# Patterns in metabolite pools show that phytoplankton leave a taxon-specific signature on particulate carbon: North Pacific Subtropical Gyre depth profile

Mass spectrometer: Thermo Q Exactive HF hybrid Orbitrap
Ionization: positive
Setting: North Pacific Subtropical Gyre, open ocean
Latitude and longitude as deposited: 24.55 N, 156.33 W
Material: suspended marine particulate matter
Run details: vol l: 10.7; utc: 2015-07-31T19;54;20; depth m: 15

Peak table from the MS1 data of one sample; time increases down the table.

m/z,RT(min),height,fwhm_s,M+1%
265.055,4.93,9.7e4,5,12
306.081,4.93,6.6e4,5,-
180.096,4.93,3.1e5,3,-
141.047,4.93,2.3e5,2,-
111.045,4.93,2.2e5,2,-
123.056,4.93,2.1e5,2,-
113.024,4.93,2.0e5,2,-
110.061,4.93,1.9e5,2,-
124.040,4.93,1.7e5,2,-
143.034,4.93,1.3e5,2,-
96.045,4.93,1.3e5,2,-
130.087,4.93,1.3e5,2,-
145.050,4.93,1.2e5,2,-
123.097,4.93,1.1e5,2,-
109.029,4.93,1.1e5,2,-
126.055,4.93,9.6e4,2,-
129.055,4.93,9.2e4,2,-
150.085,4.93,8.6e4,6,-
115.039,4.93,6.5e4,2,-
152.095,4.93,6.3e4,2,-
125.024,4.93,6.0e4,2,-
128.071,4.93,5.7e4,2,-
112.076,4.93,5.0e4,2,-
216.095,4.95,5.3e4,13,-
366.203,4.96,7.2e4,3,20
344.255,4.96,4.7e4,3,-
336.192,4.96,7.1e4,3,22
415.158,4.96,4.8e4,3,-
177.055,4.98,5.3e4,6,-
313.155,4.98,2.6e5,3,17
111.021,4.98,2.3e5,10,-
396.224,4.99,5.5e4,3,28
361.186,4.99,4.7e4,3,-
352.714,5.00,8.5e4,3,28
401.179,5.00,7.5e4,3,-
515.271,5.02,4.4e5,3,24
560.329,5.02,2.9e5,3,26
368.161,5.02,7.1e4,3,25
277.112,5.02,5.9e4,3,-
391.227,5.02,5.2e4,2,43
216.096,5.02,5.2e4,14,-
257.104,5.02,4.3e4,2,-
111.045,5.03,2.2e5,2,-
109.029,5.03,1.9e5,2,-
115.039,5.03,1.4e5,2,-
145.050,5.03,1.1e5,2,-
129.055,5.03,7.5e4,2,-
318.211,5.03,6.7e4,3,36
111.021,5.05,2.2e5,13,-
111.045,5.09,1.8e5,2,-
143.034,5.09,1.2e5,2,-
115.039,5.09,7.9e4,2,-
350.208,5.10,7.7e4,3,-
642.803,5.10,7.0e4,2,70
489.936,5.10,6.1e4,2,93
285.131,5.11,7.8e4,3,-
308.207,5.11,5.1e4,3,-
245.139,5.11,1.9e5,3,13
227.128,5.11,8.4e4,3,-
195.082,5.12,6.3e4,5,-
167.107,5.13,8.5e4,4,-
149.096,5.13,7.1e4,4,-
109.029,5.13,5.1e5,2,-
141.047,5.13,4.6e5,2,-
129.055,5.13,4.5e5,2,-
115.039,5.13,4.0e5,2,-
99.045,5.13,3.3e5,2,-
145.050,5.13,3.2e5,2,-
126.055,5.13,2.4e5,2,-
168.066,5.13,1.9e5,2,-
113.060,5.13,1.8e5,2,-
110.061,5.13,1.7e5,2,-
130.087,5.13,1.4e5,2,-
96.045,5.13,1.2e5,2,-
112.076,5.13,7.6e4,2,-
128.071,5.13,7.5e4,2,-
98.061,5.13,6.8e4,2,-
125.024,5.13,6.1e4,2,-
153.055,5.13,5.2e4,2,-
114.055,5.13,4.4e4,2,-
97.029,5.13,4.3e4,2,-
480.601,5.15,1.7e5,3,68
318.182,5.17,1.1e5,3,19
371.132,5.17,7.3e4,3,-
505.227,5.17,6.9e4,2,-
366.177,5.17,5.2e4,2,-
143.034,5.24,2.3e5,2,-
113.024,5.24,1.7e5,3,-
145.050,5.24,1.3e5,3,-
215.090,5.24,9.6e4,92,-
216.095,5.24,5.6e4,18,-
180.096,5.24,4.4e4,2,-
111.021,5.25,2.1e5,7,-
448.718,5.25,8.3e4,3,49
480.272,5.25,8.0e4,2,42
111.045,5.26,4.8e5,2,-
141.047,5.26,3.3e5,2,10
99.045,5.26,2.7e5,2,-
113.060,5.26,2.4e5,2,-
110.061,5.26,1.9e5,2,-
